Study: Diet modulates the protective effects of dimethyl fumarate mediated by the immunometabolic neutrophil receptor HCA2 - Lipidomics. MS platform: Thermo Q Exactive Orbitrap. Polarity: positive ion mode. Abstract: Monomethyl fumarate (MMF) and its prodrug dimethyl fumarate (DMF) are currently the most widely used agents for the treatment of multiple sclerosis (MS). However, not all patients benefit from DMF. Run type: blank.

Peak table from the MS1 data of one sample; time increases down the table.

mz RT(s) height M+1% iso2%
462.883 49 1.3e4 - -
530.871 49 7.2e3 - -
476.899 50 7.4e3 - -
380.880 52 9.0e3 - -
394.895 63 1.0e4 - -
448.867 68 9.1e3 - -
283.262 77 1.2e4 - -
307.262 77 1.1e4 19 -
432.280 77 9.6e3 - -
333.239 77 9.2e3 - -
347.255 77 8.7e3 - -
444.929 78 1.3e4 - -
498.900 78 9.4e3 - -
291.229 78 8.5e3 - -
566.888 78 8.3e3 - -
430.913 80 1.3e4 - -
289.161 80 1.2e4 - -
512.916 80 9.1e3 - -
475.128 80 8.7e3 - -
574.887 80 7.3e3 - -
273.167 81 2.5e4 12 -
311.175 81 1.4e4 - -
353.221 81 1.3e4 - -
355.201 81 9.5e3 - -
367.201 83 8.6e3 - -
565.189 83 8.6e3 - -
739.232 85 9.5e3 38 -
614.244 85 8.1e3 38 -
619.200 86 1.6e4 29 -
447.126 86 6.8e3 - -
282.203 88 3.3e4 16 -
299.110 88 7.6e3 - -
250.177 91 2.4e4 19 -
668.255 93 1.0e4 36 -
381.188 93 8.2e3 - -
673.210 93 8.1e3 - -
793.242 95 7.2e3 37 -
507.198 96 8.6e3 - -
502.243 96 7.0e3 36 -
299.182 100 8.8e3 - -
507.219 100 7.8e3 - -
435.198 101 2.3e4 26 -
341.195 101 7.1e3 - -
394.895 103 8.4e3 - -
364.907 104 1.2e4 - -
504.280 108 7.9e3 - -
285.094 111 8.8e3 - -
561.230 113 1.1e4 28 -
556.275 114 1.1e4 31 -
367.237 116 1.5e4 21 -
337.074 116 1.1e4 - -
395.206 119 2.8e4 24 -
505.183 119 7.6e3 - -
512.285 121 1.8e4 25 -
305.244 121 8.7e3 - -
511.193 123 2.3e4 31 -
506.238 123 7.6e3 26 -
293.174 127 8.9e3 - -
459.355 131 2.7e4 30 -
437.373 131 1.9e4 - -
508.826 134 1.2e4 - -
522.842 134 1.1e4 - -
281.171 139 9.6e3 - -
341.108 141 1.3e4 - -
427.067 141 1.3e4 23 31
299.061 142 1.3e4 - -
561.110 163 8.2e3 43 36
297.278 167 1.5e4 - -
319.260 175 1.2e4 - -
896.463 178 2.1e4 48 18
299.061 181 3.2e4 - -
341.107 181 3.0e4 18 -
355.069 181 2.3e4 22 -
445.119 181 2.1e4 46 22
501.085 181 1.7e4 46 34
508.187 181 1.6e4 38 28
322.076 181 1.4e4 - -
297.081 181 1.1e4 - -
415.126 181 6.8e3 - -
732.546 183 1.1e4 42 -
776.572 183 7.0e3 41 -
688.519 185 1.4e4 34 -
644.493 188 1.3e4 41 -
600.467 189 1.4e4 - -
496.339 194 7.2e3 - -
312.296 201 6.7e3 - -
269.098 211 8.6e3 - -
582.204 226 2.3e4 57 37
575.102 226 1.3e4 51 -
299.060 226 9.7e3 - -
415.125 228 2.4e4 37 -
425.285 228 2.0e4 31 -
519.136 228 1.8e4 35 -
537.146 228 1.1e4 30 -
341.107 228 1.1e4 - -
425.212 228 8.3e3 - -
311.293 229 2.7e4 - -
333.275 229 2.5e4 22 -
297.239 229 1.2e4 - -
658.507 229 1.1e4 - -
522.870 229 9.7e3 - -
420.330 231 2.0e4 - -
363.309 231 1.2e4 - -
251.045 231 9.1e3 - -
790.585 231 8.6e3 - -
804.601 231 8.3e3 - -
848.626 232 7.7e3 - -
716.549 234 1.3e4 40 -
349.269 234 1.0e4 - -
438.377 234 9.4e3 - -
270.278 234 9.4e3 - -
311.254 234 7.2e3 - -
672.523 235 1.8e4 45 -
482.403 235 1.4e4 - -
298.345 235 1.2e4 - -
650.436 235 8.9e3 - -
678.476 235 8.8e3 - -
439.148 235 8.8e3 - -
307.298 235 7.5e3 - -
310.309 235 7.0e3 - -
628.496 237 1.8e4 34 -
309.277 237 1.4e4 - -
454.883 237 9.4e3 - -
326.376 237 7.2e3 - -
766.528 238 7.6e3 - -
378.332 240 1.5e4 - -
429.087 240 9.4e3 - -
540.445 241 2.1e4 32 -
584.470 241 1.7e4 40 -
524.369 241 1.2e4 36 -
722.502 241 9.3e3 - -
507.135 241 7.2e3 - -
385.176 243 2.2e4 - -
619.096 243 7.7e3 - -
408.333 243 7.0e3 - -
704.188 244 8.5e3 - -
496.419 246 2.1e4 30 -
696.523 246 8.5e3 - -
284.293 247 1.9e4 - -
452.392 247 1.5e4 31 -
457.961 247 1.1e4 - -
740.549 247 8.0e3 - -
391.340 250 9.3e3 - -
422.301 251 1.6e4 - -
363.285 253 1.2e4 - -
408.306 254 1.8e4 - -
923.762 254 1.1e4 - -
443.394 254 1.0e4 - -
431.382 254 9.7e3 - -
250.176 254 9.5e3 - -
869.144 254 8.1e3 - -
428.883 254 7.3e3 - -
633.147 255 3.4e4 52 39
445.118 255 2.7e4 36 20
321.314 255 1.8e4 28 -
656.223 255 1.6e4 - -
415.125 255 1.2e4 - -
657.224 255 1.1e4 - -
323.293 255 1.1e4 - -
649.121 255 1.0e4 - -
424.280 255 8.6e3 - -
922.752 255 7.7e3 - -
916.792 255 7.3e3 - -
423.305 255 6.8e3 - -
646.860 255 6.8e3 - -
883.856 255 6.8e3 - -
385.042 257 9.9e3 - -
266.171 257 6.9e3 - -
991.799 257 6.8e3 - -
747.884 258 6.8e3 - -
361.306 260 2.9e4 18 -
924.768 260 6.9e3 - -
416.350 261 9.5e3 - -
438.332 261 6.8e3 - -
590.858 262 8.1e3 - -
652.497 264 8.8e3 - -
525.948 265 7.2e3 - -
276.267 267 1.9e4 24 -
658.846 267 7.6e3 - -
632.845 269 8.2e3 - -
434.322 271 1.1e4 - -
788.608 271 1.1e4 - -
744.581 271 9.1e3 41 -
832.633 271 7.1e3 - -
568.190 274 2.1e4 47 27
429.239 276 1.1e4 - -
377.301 278 1.2e4 - -
302.246 278 9.4e3 - -
700.555 278 8.1e3 - -
353.340 279 3.0e4 26 -
375.322 279 1.5e4 28 -
337.309 287 1.2e4 - -
684.395 288 1.5e4 - -
366.372 288 6.8e3 - -
429.087 289 1.3e4 - -
928.839 289 6.9e3 - -
521.117 289 6.8e3 - -
723.142 291 2.2e4 55 27
730.243 291 2.1e4 67 47
385.043 291 1.6e4 - -
1036.772 291 1.0e4 - -
496.871 291 1.0e4 - -
324.985 291 9.9e3 - -
538.143 291 9.0e3 - -
744.234 291 8.7e3 - -
993.749 291 8.3e3 - -
637.467 291 8.1e3 - -
510.886 291 7.5e3 - -
371.227 291 6.9e3 - -
681.489 292 7.4e3 74 -
659.481 295 7.6e3 93 -
368.424 296 8.6e3 - -
949.722 296 7.7e3 - -
1124.810 296 7.7e3 - -
508.188 299 9.6e3 - -
593.441 299 8.7e3 - -
1011.617 301 2.5e4 73 -
1006.662 301 2.0e4 66 -
461.182 301 1.8e4 - -
1027.591 301 1.5e4 69 -
1080.798 301 1.0e4 - -
571.428 301 9.4e3 - -
615.454 301 9.2e3 52 -
409.270 301 7.9e3 - -
473.318 301 7.3e3 - -
948.719 302 1.1e4 - -
1037.777 302 6.9e3 - -
740.221 302 6.8e3 103 -
367.356 306 2.0e4 26 -
907.773 306 1.4e4 - -
549.415 306 8.8e3 - -
759.903 306 7.7e3 - -
922.757 306 6.8e3 - -
290.284 308 2.6e4 23 -
902.816 308 1.5e4 65 -
860.667 308 1.3e4 - -
992.745 308 1.1e4 - -
389.338 308 1.0e4 - -
852.230 311 9.4e3 - -
778.582 312 8.7e3 135 -
939.597 314 1.5e4 54 -
955.570 314 1.4e4 58 -
934.641 314 9.1e3 66 -
312.325 315 1.8e4 - -
816.641 315 1.4e4 - -
904.693 315 1.3e4 - -
642.210 317 1.9e4 59 42
797.929 317 1.4e4 - -
861.670 317 8.3e3 - -
351.325 317 7.2e3 - -
1188.379 318 9.2e3 - -
798.264 321 1.6e4 81 -
818.280 324 8.4e3 - -
817.276 326 1.6e4 153 -
1217.401 326 8.4e3 - -
772.615 327 1.2e4 52 -
405.334 328 7.2e3 - -
613.163 328 7.0e3 - -
552.196 331 2.4e4 43 24
836.957 331 2.3e4 92 -
728.588 331 1.5e4 49 -
741.194 331 9.7e3 - -
429.088 331 7.9e3 - -
804.263 332 2.6e4 66 46
355.069 332 1.7e4 - -
818.251 332 1.3e4 82 77
385.043 332 1.1e4 - -
341.108 332 1.1e4 - -
457.271 332 9.3e3 - -
324.986 332 9.1e3 - -
781.186 334 2.3e4 78 60
445.119 334 1.3e4 46 -
797.160 334 1.3e4 52 -
387.023 334 8.1e3 - -
836.623 335 2.0e4 51 -
419.315 335 1.4e4 - -
367.991 335 1.3e4 - -
684.562 335 1.1e4 - -
924.828 335 7.5e3 - -
992.816 335 7.1e3 - -
856.305 337 2.5e4 - -
612.162 337 1.4e4 - -
381.372 337 1.3e4 - -
492.120 337 6.8e3 - -
856.639 341 2.1e4 - -
855.971 341 1.9e4 60 -
553.407 341 1.4e4 - -
640.536 341 8.6e3 40 -
1275.440 341 7.0e3 - -
403.354 342 7.7e3 - -
875.319 344 1.8e4 120 -
455.313 345 8.4e3 - -
541.874 347 8.9e3 - -
596.510 348 7.5e3 - -
360.323 351 1.0e4 - -
675.758 352 6.8e3 - -
894.667 354 1.5e4 164 -
582.207 354 9.7e3 - -
304.300 355 1.9e4 26 -
926.249 357 7.9e3 - -
914.016 358 1.3e4 132 -
690.270 360 6.9e3 - -
626.599 363 1.6e4 49 -
705.032 366 7.5e3 - -
933.363 367 9.4e3 171 -
716.231 369 2.0e4 64 43
719.291 370 7.8e3 - -
344.295 375 3.0e4 21 -
952.710 376 9.8e3 190 -
973.060 378 8.0e3 - -
972.056 382 9.6e3 - -
395.388 382 7.4e3 - -
733.551 382 6.8e3 - -
880.282 383 2.3e4 47 24
892.274 383 1.5e4 89 92
992.742 383 8.5e3 - -
385.044 383 8.3e3 - -
878.283 385 2.6e4 - -
879.283 385 2.4e4 - -
686.181 385 1.9e4 66 54
855.206 385 1.7e4 82 65
355.070 385 1.4e4 - -
815.214 385 1.3e4 - -
816.215 385 1.3e4 68 -
872.180 385 9.0e3 81 -
871.180 385 7.6e3 - -
944.803 385 7.2e3 - -
1127.778 385 7.1e3 - -
860.853 385 6.9e3 - -
299.062 385 6.8e3 - -
367.992 385 6.8e3 - -
407.045 386 1.7e4 - -
972.390 386 1.2e4 103 -
407.009 386 1.1e4 - -
495.870 386 1.1e4 - -
626.216 390 2.9e4 57 34
485.303 393 6.9e3 - -
1011.753 396 7.2e3 - -
762.823 397 1.1e4 - -
1011.087 397 9.9e3 - -
449.361 397 9.9e3 - -
1011.421 400 8.5e3 - -
445.121 402 1.5e4 44 -
922.758 403 7.4e3 - -
568.470 406 1.2e4 - -
1030.767 406 7.2e3 - -
1001.272 411 7.1e3 74 -
1049.774 412 7.8e3 - -
447.345 413 3.5e4 31 -
628.615 415 2.6e4 46 -
318.316 415 1.3e4 - -
521.382 415 8.3e3 - -
546.489 419 1.4e4 - -
614.599 421 8.4e3 53 -
1231.747 422 1.6e4 106 -
1215.772 424 1.9e4 73 39
1210.817 424 1.7e4 88 36
1070.835 425 7.3e3 - -
494.566 427 1.5e4 46 -
394.346 430 1.5e4 - -
790.249 431 1.7e4 77 51
931.223 444 8.8e3 - -
507.138 444 6.9e3 - -
746.891 444 6.8e3 - -
952.300 445 2.4e4 - -
890.233 445 1.7e4 75 55
929.223 445 9.4e3 - -
1032.774 445 8.5e3 - -
982.812 445 8.2e3 - -
429.088 445 7.4e3 - -
571.896 445 7.3e3 - -
953.302 446 2.5e4 72 49
966.291 446 1.9e4 74 68
930.224 446 9.3e3 - -
872.819 446 8.5e3 - -
898.794 446 8.1e3 - -
914.827 446 7.5e3 - -
703.867 446 7.0e3 - -
1063.778 448 9.1e3 - -
1131.764 448 8.7e3 - -
1016.801 448 7.6e3 - -
880.828 448 7.1e3 - -
760.200 449 1.1e4 - -
761.199 450 1.2e4 - -
762.197 450 1.0e4 - -
876.807 450 7.9e3 - -
952.804 450 6.7e3 - -
700.236 460 2.6e4 62 46
407.045 462 1.8e4 - -
407.009 462 1.2e4 - -
495.905 462 9.2e3 - -
640.588 466 1.1e4 43 -
1074.290 475 7.6e3 - -
367.992 481 1.8e4 - -
344.976 481 1.2e4 - -
519.139 481 1.1e4 - -
880.827 481 7.9e3 - -
387.023 482 1.4e4 - -
1141.795 482 7.3e3 - -
923.768 485 7.0e3 - -
